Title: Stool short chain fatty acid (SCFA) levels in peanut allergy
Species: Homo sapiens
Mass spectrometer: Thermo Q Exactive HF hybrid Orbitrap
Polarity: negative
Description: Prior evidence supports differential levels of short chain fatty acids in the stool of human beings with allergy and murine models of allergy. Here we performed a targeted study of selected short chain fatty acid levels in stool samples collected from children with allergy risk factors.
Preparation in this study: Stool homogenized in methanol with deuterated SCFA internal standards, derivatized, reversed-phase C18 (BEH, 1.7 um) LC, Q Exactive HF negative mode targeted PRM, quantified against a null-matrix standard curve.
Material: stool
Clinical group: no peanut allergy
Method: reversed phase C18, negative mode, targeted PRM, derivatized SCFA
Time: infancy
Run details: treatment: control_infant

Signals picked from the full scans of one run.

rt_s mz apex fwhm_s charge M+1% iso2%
350 224.9126 9.1e3 20 - - -
350 291.8651 7.1e3 34 - - -
350 186.9386 6.7e3 8 - - -
350 156.0657 5.9e3 7 - - -
351 342.0944 1.6e4 4 - - -
351 261.8510 1.0e4 11 - - -
351 244.9853 6.4e3 6 - - -
351 191.9292 6.0e3 4 - - -
351 256.8949 7.2e3 43 - - -
351 191.9311 6.5e3 7 - - -
351 207.9183 9.9e3 23 - - -
351 185.0425 7.5e3 17 - - -
351 200.9400 7.0e3 43 - - -
351 181.9312 5.2e3 6 - - -
351 154.9896 1.1e4 64 - - -
351 189.0762 7.4e3 25 - - -
351 343.8937 6.8e3 57 - - -
351 358.8611 6.0e3 1 - - -
351 301.9345 5.3e3 9 - - -
351 306.9377 4.9e3 4 - - -
352 356.8308 9.2e3 27 - - -
352 237.8974 9.1e3 47 - - -
352 210.9366 8.0e3 30 - - -
352 261.8924 7.6e3 7 - - -
352 384.8938 8.1e3 3 - - -
352 318.8749 6.5e3 8 - - -
352 375.8437 5.7e3 5 - - -
352 171.1019 5.4e3 8 - - -
352 179.9020 5.4e3 5 - - -
352 203.0920 5.0e3 4 - - -
352 220.9236 5.1e3 3 - - -
353 315.8639 1.2e4 20 - - -
353 198.9222 1.1e4 68 - - -
353 355.8553 7.2e3 2 - - -
353 180.8124 6.8e3 8 - - -
353 197.8073 6.3e3 7 - - -
353 342.8250 5.3e3 4 - - -
353 207.0117 1.0e4 9 - - -
353 305.9178 7.8e3 63 - - -
353 411.8550 7.2e3 61 - - -
353 207.8773 5.9e3 4 - - -
353 240.9107 1.3e4 58 - - -
353 271.0647 9.1e3 20 - - -
353 202.9178 5.8e3 3 - - -
353 391.8971 5.4e3 6 - - -
353 324.8589 5.3e3 3 - - -
353 365.8891 9.8e3 6 - - -
353 244.8974 7.5e3 17 - - -
353 377.8577 5.6e3 6 - - -
353 263.8894 5.3e3 3 - - -
353 256.9206 5.1e3 3 - - -
354 474.1368 8.9e3 3 - - -
354 424.8185 6.9e3 8 - - -
354 237.9243 5.6e3 4 - - -
354 163.0392 5.4e3 2 - - -
354 352.8728 6.6e3 19 - - -
354 305.0892 1.2e4 3 - - -
354 283.9469 7.4e3 2 - - -
354 273.1346 4.9e3 2 - - -
355 351.0948 1.6e4 3 - - -
355 168.9480 7.2e3 3 - - -
355 286.9122 5.5e3 4 - - -
355 173.0448 4.8e3 2 - - -
355 252.0988 1.0e4 3 - - -
355 392.8699 6.3e3 17 - - -
355 159.9643 6.8e3 23 - - -
355 295.8818 6.1e3 53 - - -
356 377.8672 1.0e4 9 - - -
356 235.9898 9.7e3 4 - - -
356 202.9178 6.1e3 15 - - -
356 217.1078 8.7e3 26 - - -
356 411.8938 7.7e3 26 - - -
356 387.8757 6.2e3 2 - - -
356 160.8411 9.2e3 64 - - -
356 170.8701 7.3e3 25 - - -
356 345.9018 5.3e3 3 - - -
356 341.9058 5.0e3 2 - - -
357 209.8333 1.8e4 63 - - -
357 257.8191 1.1e4 63 - - -
357 267.9087 9.8e3 63 - - -
357 168.8354 6.0e3 3 - - -
357 444.0276 1.6e4 3 - - -
357 339.9084 1.2e4 47 - - -
357 168.9479 8.4e3 5 - - -
357 273.9234 7.7e3 11 - - -
357 462.8796 5.8e3 3 - - -
357 384.8939 5.1e3 5 - - -
357 358.8610 5.1e3 3 - - -
357 458.0588 2.4e4 3 - - -
357 266.0419 2.3e4 5 1 25 -
357 498.0772 1.1e4 3 - - -
357 180.9302 1.0e4 2 - - -
357 498.0677 9.4e3 2 - - -
357 187.8729 9.4e3 62 - - -
357 422.0457 8.7e3 2 - - -
357 163.0392 6.5e3 3 - - -
357 350.8586 5.9e3 3 - - -
358 499.0172 1.4e4 3 - - -
358 309.0500 1.2e4 3 - - -
358 366.0112 9.6e3 2 - - -
358 280.0575 9.5e3 3 - - -
358 302.0186 7.9e3 6 - - -
358 316.0188 7.5e3 7 - - -
358 220.0360 6.2e3 2 - - -
358 156.0657 5.9e3 2 - - -
358 162.0188 1.5e4 3 - - -
358 496.9909 6.9e3 2 - - -
358 171.0192 6.2e3 3 - - -
358 168.9230 5.2e3 8 - - -
358 460.0559 7.5e3 2 - - -
359 312.0474 1.0e4 5 - - -
359 160.9144 8.8e3 5 - - -
359 333.0091 7.2e3 4 - - -
359 268.0576 5.3e3 2 - - -
359 263.8895 5.2e3 3 - - -
359 291.0737 1.7e4 3 - - -
359 337.0792 1.2e4 3 - - -
359 416.2418 1.1e4 3 - - -
359 250.0468 7.4e3 2 - - -
359 380.0350 7.2e3 5 - - -
359 201.1127 5.1e3 7 - - -
359 334.0295 6.6e3 4 - - -
359 340.0900 6.2e3 2 - - -
359 405.8766 5.7e3 4 - - -
359 200.9970 1.7e4 3 - - -
359 247.1378 7.8e3 3 - - -
359 354.0693 7.3e3 3 - - -
359 323.0997 6.7e3 2 - - -
359 375.8438 5.6e3 2 - - -
360 199.9391 1.4e4 69 - - -
360 174.9977 7.8e3 4 - - -
360 265.9277 7.3e3 13 - - -
360 225.0015 4.8e3 2 - - -
360 277.0943 7.1e3 2 - - -
360 196.8845 5.7e3 14 - - -
360 181.0169 5.0e3 2 - - -
360 265.8510 1.5e4 65 - - -
360 267.8870 7.6e3 34 - - -
360 186.9386 6.9e3 37 - - -
360 388.8743 5.7e3 8 - - -
360 235.9922 5.2e3 2 - - -
360 239.1287 5.2e3 2 - - -
360 191.9305 5.1e3 3 - - -
361 264.9285 6.2e3 45 - - -
361 160.9142 7.3e3 4 - - -
361 356.1213 1.0e4 3 - - -
361 168.9480 7.4e3 2 - - -
361 341.9058 5.1e3 3 - - -
361 226.9000 4.8e3 5 - - -
361 250.9156 5.9e3 6 - - -
361 219.8623 5.6e3 17 - - -
361 171.0192 5.4e3 2 - - -
362 174.9959 1.5e4 5 - - -
362 266.9101 6.9e3 58 - - -
362 306.9377 5.7e3 6 - - -
362 207.9836 4.9e3 3 - - -
362 267.8480 1.0e4 64 - - -
362 364.8779 7.3e3 3 - - -
362 329.1023 6.6e3 2 - - -
362 324.8589 6.5e3 8 - - -
362 225.0016 5.3e3 6 - - -
362 236.9361 6.7e3 11 - - -
362 387.8759 6.5e3 23 - - -
362 360.8580 5.8e3 4 - - -
362 462.8793 5.5e3 5 - - -
363 231.0661 6.3e3 2 - - -
363 168.9474 5.4e3 2 - - -
363 312.8852 5.1e3 5 - - -
363 342.8249 5.0e3 7 - - -
363 429.8598 1.2e4 50 - - -
363 171.8311 7.3e3 5 - - -
363 222.9108 6.6e3 63 - - -
363 242.8748 5.4e3 4 - - -
363 358.8611 5.2e3 6 - - -
363 191.9306 5.2e3 2 - - -
363 433.8369 5.0e3 7 - - -
363 241.1080 5.5e3 7 - - -
364 179.9020 5.9e3 12 - - -
364 168.9194 5.8e3 32 - - -
364 301.9345 5.2e3 3 - - -
364 265.9107 2.2e4 65 - - -
364 320.9038 9.9e3 65 - - -
364 227.0534 6.3e3 29 - - -
364 204.9562 5.4e3 13 - - -
364 197.0811 5.1e3 8 - - -
364 237.9242 5.0e3 3 - - -
364 160.9144 7.9e3 3 - - -
364 168.9480 6.3e3 4 - - -
364 191.9301 6.1e3 7 - - -
364 249.9186 7.5e3 56 - - -
364 171.8311 7.1e3 12 - - -
364 168.8354 5.3e3 8 - - -
364 288.9148 4.8e3 2 - - -
365 200.9190 7.8e3 63 - - -
365 207.8775 5.4e3 14 - - -
365 391.8970 4.9e3 3 - - -
365 284.8863 5.2e3 6 - - -
365 199.0019 5.2e3 3 - - -
365 430.8612 4.9e3 3 - - -
365 312.9355 4.9e3 2 - - -
